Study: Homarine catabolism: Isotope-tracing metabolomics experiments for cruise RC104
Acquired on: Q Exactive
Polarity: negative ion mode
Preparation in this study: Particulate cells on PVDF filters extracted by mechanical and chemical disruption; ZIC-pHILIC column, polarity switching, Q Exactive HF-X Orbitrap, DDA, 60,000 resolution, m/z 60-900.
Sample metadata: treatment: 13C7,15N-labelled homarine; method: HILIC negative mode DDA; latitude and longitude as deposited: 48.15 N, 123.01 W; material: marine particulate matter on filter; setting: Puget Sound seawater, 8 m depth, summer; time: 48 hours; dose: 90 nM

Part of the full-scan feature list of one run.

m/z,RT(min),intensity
203.928,18.14,2.2e4
235.121,18.14,1.6e4
199.169,18.14,1.4e4
206.162,18.14,1.3e4
141.000,18.16,7.1e4
66.008,18.16,6.0e4
129.091,18.16,2.9e4
160.062,18.16,2.0e4
115.014,18.16,1.6e4
188.057,18.16,1.6e4
101.059,18.18,5.5e4
126.030,18.18,1.6e4
252.920,18.18,1.6e4
157.011,18.18,1.5e4
67.029,18.23,2.0e4
256.236,18.23,1.9e4
92.974,18.23,1.6e4
71.012,18.23,1.6e4
158.071,18.23,1.4e4
116.034,18.23,1.3e4
141.000,18.24,6.1e4
212.236,18.24,3.7e4
143.914,18.24,1.4e4
92.959,18.24,1.3e4
236.914,18.24,1.3e4
131.035,18.28,9.4e4
173.046,18.28,3.2e4
146.071,18.28,3.1e4
121.028,18.28,3.0e4
146.096,18.28,2.4e4
274.921,18.28,2.1e4
141.029,18.28,1.6e4
125.071,18.28,1.3e4
142.040,18.28,1.3e4
62.999,18.28,1.3e4
119.024,18.31,3.6e4
205.072,18.31,1.9e4
156.056,18.31,1.9e4
147.030,18.31,1.7e4
102.987,18.31,1.3e4
159.030,18.31,1.3e4
237.124,18.33,1.3e4
158.046,18.35,1.8e4
257.947,18.35,1.7e4
203.093,18.35,1.7e4
149.034,18.35,1.3e4
61.009,18.37,1.3e4
188.953,18.39,5.4e4
158.955,18.41,2.2e4
258.944,18.41,1.5e4
193.972,18.43,1.3e4
131.035,18.45,7.0e4
107.043,18.45,6.9e4
338.895,18.45,1.9e4
273.925,18.47,1.7e4
76.969,18.49,5.0e4
270.065,18.49,2.1e4
263.911,18.49,1.2e4
214.933,18.52,4.2e4
212.016,18.52,3.9e4
212.025,18.52,1.8e4
141.000,18.54,9.0e4
131.035,18.54,6.2e4
283.636,18.54,4.1e4
283.631,18.54,2.1e4
298.903,18.54,1.9e4
206.162,18.54,1.6e4
138.018,18.54,1.6e4
99.055,18.54,1.4e4
212.131,18.55,4.3e4
185.082,18.55,1.3e4
61.115,18.58,9.1e4
211.279,18.58,4.8e4
212.123,18.58,2.0e4
157.010,18.58,1.5e4
101.059,18.60,6.0e4
121.028,18.60,3.0e4
61.115,18.60,2.2e4
155.999,18.62,2.5e4
129.029,18.62,1.5e4
316.901,18.62,1.2e4
61.036,18.63,4.4e4
264.943,18.63,1.8e4
92.974,18.63,1.5e4
203.928,18.63,1.3e4
125.899,18.63,1.2e4
102.055,18.65,5.2e4
150.958,18.65,4.7e4
199.169,18.65,1.7e4
232.924,18.65,1.6e4
211.911,18.67,4.8e4
107.037,18.67,1.7e4
80.964,18.70,9.2e4
122.966,18.70,1.8e4
96.976,18.72,5.0e4
133.031,18.72,2.9e4
212.017,18.74,3.8e4
145.097,18.74,3.2e4
157.010,18.74,1.8e4
233.906,18.74,1.6e4
84.044,18.74,1.3e4
134.960,18.76,3.4e4
176.082,18.76,1.7e4
165.018,18.76,1.5e4
187.930,18.76,1.5e4
275.891,18.76,1.3e4
115.014,18.76,1.2e4
212.026,18.78,1.9e4
62.999,18.78,1.5e4
99.055,18.78,1.4e4
131.035,18.80,9.6e4
162.066,18.80,6.7e4
109.076,18.80,2.2e4
237.124,18.80,1.8e4
61.002,18.80,1.6e4
162.077,18.80,1.6e4
117.045,18.80,1.5e4
174.077,18.80,1.4e4
115.029,18.80,1.3e4
98.955,18.83,8.8e4
211.279,18.83,4.8e4
132.867,18.83,1.4e4
71.012,18.83,1.2e4
188.057,18.84,1.9e4
228.088,18.84,1.8e4
90.975,18.86,1.3e4
180.077,18.86,1.2e4
141.000,18.88,7.1e4
245.913,18.88,1.9e4
220.916,18.88,1.8e4
147.030,18.91,1.6e4
131.997,18.91,1.4e4
114.985,18.91,1.2e4
61.003,18.93,1.4e4
137.034,18.97,6.4e4
280.905,18.97,2.9e4
76.987,18.97,2.7e4
203.928,18.97,1.8e4
115.014,18.97,1.8e4
204.088,18.97,1.7e4
135.019,18.97,1.6e4
168.040,18.97,1.4e4
168.960,18.97,1.4e4
211.066,18.97,1.3e4
137.054,18.97,1.3e4
157.011,18.99,2.1e4
142.962,19.02,3.1e4
200.953,19.02,1.5e4
162.030,19.04,1.3e4
199.073,19.04,1.3e4
296.897,19.06,1.5e4
176.046,19.08,1.8e4
188.953,19.10,6.1e4
273.925,19.10,1.8e4
241.923,19.10,1.8e4
304.886,19.10,1.5e4
61.115,19.12,2.1e4
316.901,19.12,1.5e4
212.123,19.12,1.4e4
212.876,19.12,1.2e4
282.897,19.15,1.7e4
270.065,19.15,1.3e4
61.000,19.17,1.0e5
263.911,19.19,1.5e4
119.024,19.21,5.8e4
186.078,19.21,5.2e4
160.050,19.21,4.9e4
173.046,19.21,4.3e4
178.061,19.21,3.0e4
212.238,19.21,2.9e4
205.072,19.21,2.9e4
142.040,19.21,2.5e4
184.062,19.21,2.2e4
225.089,19.21,1.9e4
185.082,19.21,1.9e4
183.067,19.21,1.7e4
155.045,19.21,1.4e4
122.071,19.21,1.4e4
132.867,19.21,1.3e4
176.082,19.21,1.3e4
211.912,19.23,5.3e4
187.930,19.23,1.5e4
193.972,19.23,1.4e4
212.133,19.25,2.1e4
220.916,19.25,2.0e4
65.997,19.27,6.3e4
140.045,19.27,5.1e4
76.987,19.27,4.6e4
84.019,19.27,4.3e4
104.024,19.27,3.7e4
76.003,19.27,3.5e4
356.893,19.27,1.8e4
61.998,19.30,2.2e4
121.003,19.30,1.2e4
212.236,19.32,4.1e4
215.082,19.32,1.7e4
61.115,19.34,9.2e4
94.963,19.34,6.1e4
157.011,19.34,1.8e4
92.959,19.34,1.5e4
237.124,19.34,1.3e4
103.998,19.34,1.2e4
211.279,19.36,4.8e4
131.081,19.36,3.2e4
108.019,19.38,8.5e4
66.008,19.38,8.1e4
90.008,19.38,7.7e4
94.003,19.38,4.0e4
76.987,19.38,3.9e4
127.050,19.38,3.6e4
129.029,19.38,2.0e4
203.093,19.38,1.7e4
200.057,19.38,1.7e4
115.014,19.38,1.6e4
125.071,19.38,1.4e4
159.030,19.38,1.3e4
102.018,19.38,1.2e4
149.054,19.40,1.7e4
211.786,19.40,1.3e4
270.065,19.40,1.3e4
93.008,19.42,6.1e4
186.078,19.42,5.1e4
152.045,19.42,4.3e4
116.024,19.42,4.0e4
166.061,19.42,3.9e4
141.029,19.42,2.6e4
104.024,19.42,2.6e4
61.998,19.42,2.5e4
228.088,19.42,1.8e4
137.054,19.42,1.8e4
117.044,19.42,1.6e4
79.029,19.42,1.5e4
232.924,19.42,1.4e4
84.044,19.42,1.2e4
61.036,19.45,3.3e4
107.037,19.45,2.2e4
94.040,19.45,1.7e4
212.017,19.47,3.6e4
172.916,19.47,2.0e4
102.987,19.47,1.5e4
180.077,19.49,1.6e4
174.077,19.49,1.5e4
61.017,19.51,6.5e4
150.958,19.51,4.9e4
96.008,19.51,4.0e4
212.132,19.51,2.9e4
143.070,19.51,1.2e4
92.974,19.53,2.0e4
261.913,19.53,1.8e4
158.035,19.53,1.7e4
233.906,19.53,1.2e4
273.925,19.55,1.6e4
157.010,19.55,1.5e4
316.901,19.55,1.5e4
271.900,19.55,1.3e4
98.965,19.58,9.2e4
102.055,19.58,5.4e4
206.162,19.58,1.5e4
172.969,19.58,1.2e4
214.933,19.60,3.6e4
212.025,19.60,1.8e4
61.014,19.62,1.6e4
71.012,19.62,1.4e4
72.008,19.62,1.3e4
125.071,19.62,1.2e4
147.055,19.62,1.2e4
121.028,19.64,2.9e4
61.998,19.64,2.2e4
293.176,19.64,1.5e4
61.001,19.66,2.3e4
61.115,19.68,8.5e4
210.078,19.68,2.2e4
141.066,19.68,2.0e4
149.034,19.68,1.8e4
93.044,19.68,1.7e4
162.077,19.68,1.6e4
183.067,19.68,1.5e4
200.057,19.68,1.4e4
149.046,19.70,4.5e4
73.016,19.70,1.5e4
115.014,19.70,1.2e4
188.953,19.73,4.9e4
121.028,19.73,2.4e4
274.921,19.73,1.8e4
143.035,19.75,1.6e4
121.003,19.75,1.5e4
322.918,19.75,1.4e4
169.051,19.75,1.2e4
108.044,19.77,1.5e4
94.040,19.77,1.5e4
212.026,19.77,1.5e4
187.930,19.79,1.6e4
171.138,19.79,1.6e4
157.010,19.79,1.5e4
168.960,19.79,1.3e4
92.959,19.79,1.2e4
150.958,19.81,4.4e4
212.017,19.81,3.1e4
338.896,19.81,1.7e4
237.124,19.81,1.5e4
166.061,19.86,3.4e4
241.923,19.86,2.1e4
164.057,19.86,1.5e4
212.238,19.88,3.9e4
121.028,19.88,3.3e4
254.912,19.88,1.6e4
306.899,19.88,1.5e4
121.003,19.88,1.2e4
61.003,19.94,1.5e4
282.897,19.99,1.4e4
198.955,20.00,3.9e4
156.056,20.00,1.9e4
212.131,20.03,3.6e4
274.909,20.03,1.7e4
135.981,20.05,1.8e4
322.918,20.05,1.4e4
125.899,20.05,1.3e4
112.998,20.05,1.3e4
211.917,20.05,1.2e4
159.030,20.07,1.3e4
98.948,20.09,2.0e4
66.008,20.12,7.2e4
152.045,20.12,5.6e4
139.050,20.12,4.3e4
146.035,20.12,3.5e4
211.279,20.12,3.4e4
94.003,20.12,3.0e4
133.059,20.12,2.7e4
283.880,20.12,2.3e4
99.055,20.12,1.6e4
119.035,20.12,1.6e4
168.040,20.12,1.5e4
176.082,20.12,1.5e4
123.030,20.12,1.5e4
153.029,20.12,1.3e4
298.903,20.12,1.3e4
112.003,20.12,1.3e4
162.077,20.12,1.3e4
109.003,20.12,1.3e4
85.003,20.12,1.2e4
61.001,20.14,9.9e4
200.093,20.14,1.6e4
205.159,20.16,6.4e4
95.979,20.16,6.3e4
295.887,20.16,2.0e4
219.088,20.16,1.3e4
263.911,20.18,1.9e4
271.900,20.18,1.8e4
200.953,20.18,1.2e4
474.035,20.22,1.9e4
211.786,20.22,1.2e4
150.958,20.26,5.0e4
157.011,20.26,1.8e4
168.960,20.26,1.6e4
227.057,20.26,1.4e4
143.070,20.26,1.3e4
316.901,20.26,1.3e4
61.017,20.29,9.6e4
211.912,20.29,4.3e4
61.009,20.29,1.3e4
98.965,20.31,8.0e4
215.993,20.31,1.8e4
257.947,20.31,1.6e4
203.057,20.31,1.2e4
98.955,20.33,2.6e4
222.914,20.33,2.5e4
121.954,20.33,1.7e4
180.957,20.38,5.1e4
61.036,20.40,3.2e4
193.972,20.40,1.5e4
211.786,20.40,1.3e4
149.034,20.42,1.6e4
61.115,20.44,9.0e4
211.279,20.44,4.3e4
212.874,20.44,4.1e4
214.933,20.44,3.7e4
238.948,20.44,3.6e4
242.423,20.44,1.3e4
116.024,20.46,7.1e4
161.046,20.46,5.6e4
186.078,20.46,5.4e4
187.062,20.46,4.8e4
164.045,20.46,4.6e4
172.062,20.46,4.2e4
89.013,20.46,3.9e4
135.030,20.46,3.8e4
190.072,20.46,3.5e4
117.019,20.46,3.4e4
120.019,20.46,3.0e4
185.082,20.46,2.4e4
147.030,20.46,2.3e4
158.035,20.46,2.2e4
200.093,20.46,2.1e4
158.071,20.46,2.0e4
115.029,20.46,2.0e4
96.044,20.46,2.0e4
162.030,20.46,1.8e4
200.057,20.46,1.8e4
187.930,20.46,1.8e4
191.093,20.46,1.7e4
